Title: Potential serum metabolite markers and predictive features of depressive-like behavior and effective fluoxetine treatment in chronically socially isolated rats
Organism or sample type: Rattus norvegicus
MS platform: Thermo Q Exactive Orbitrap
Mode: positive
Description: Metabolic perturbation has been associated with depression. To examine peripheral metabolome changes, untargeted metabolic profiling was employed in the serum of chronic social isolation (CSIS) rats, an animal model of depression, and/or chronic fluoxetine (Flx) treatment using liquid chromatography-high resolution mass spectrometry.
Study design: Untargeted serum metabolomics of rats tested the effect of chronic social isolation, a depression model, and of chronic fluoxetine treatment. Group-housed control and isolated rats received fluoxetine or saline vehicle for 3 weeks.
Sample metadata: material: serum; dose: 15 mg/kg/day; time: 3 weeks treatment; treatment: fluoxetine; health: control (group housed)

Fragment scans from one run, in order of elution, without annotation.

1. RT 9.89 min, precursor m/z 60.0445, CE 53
51.5612 (1), 51.9888 (1), 57.6858 (1), 58.5092 (1), 60.0448 (100)

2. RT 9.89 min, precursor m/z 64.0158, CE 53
50.2344 (100), 54.6885 (94), 55.0229 (89)

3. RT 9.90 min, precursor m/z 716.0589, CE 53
91.9506 (100), 319.0956 (28), 332.1401 (28), 365.8002 (28), 522.4232 (34)

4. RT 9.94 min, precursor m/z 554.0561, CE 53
50.2916 (71), 50.4594 (76), 69.2902 (71), 73.3301 (81), 77.6996 (85), 108.5755 (94), 167.7584 (89), 185.5089 (89), 192.0156 (97), 201.6271 (85), 319.4052 (100), 400.2569 (98), 505.0657 (94)

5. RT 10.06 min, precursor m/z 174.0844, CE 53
55.0368 (7), 57.0525 (16), 58.0284 (2), 70.0556 (18), 72.0713 (3), 83.0589 (6), 98.0780 (32), 100.0614 (3), 101.0696 (100), 111.0652 (16), 111.0812 (3), 116.0887 (2), 127.0763 (26), 130.0679 (50), 156.0746 (10), 174.0858 (3)

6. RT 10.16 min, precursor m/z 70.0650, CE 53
68.0498 (2), 70.0654 (100)

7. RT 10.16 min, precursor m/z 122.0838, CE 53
75.0759 (100), 122.0848 (14)

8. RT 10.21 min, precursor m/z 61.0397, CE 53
52.9231 (1), 61.0401 (100)

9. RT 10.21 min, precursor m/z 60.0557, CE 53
60.0561 (100), 60.0812 (2)

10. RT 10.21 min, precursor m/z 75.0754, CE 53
73.0601 (2), 75.0759 (100)

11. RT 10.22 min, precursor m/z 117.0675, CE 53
58.0656 (15), 59.0734 (7), 70.0654 (28), 71.0687 (100)

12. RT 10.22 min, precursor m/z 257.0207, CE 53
70.0654 (100), 91.9517 (10), 140.0687 (25), 172.0051 (15), 215.9956 (14)
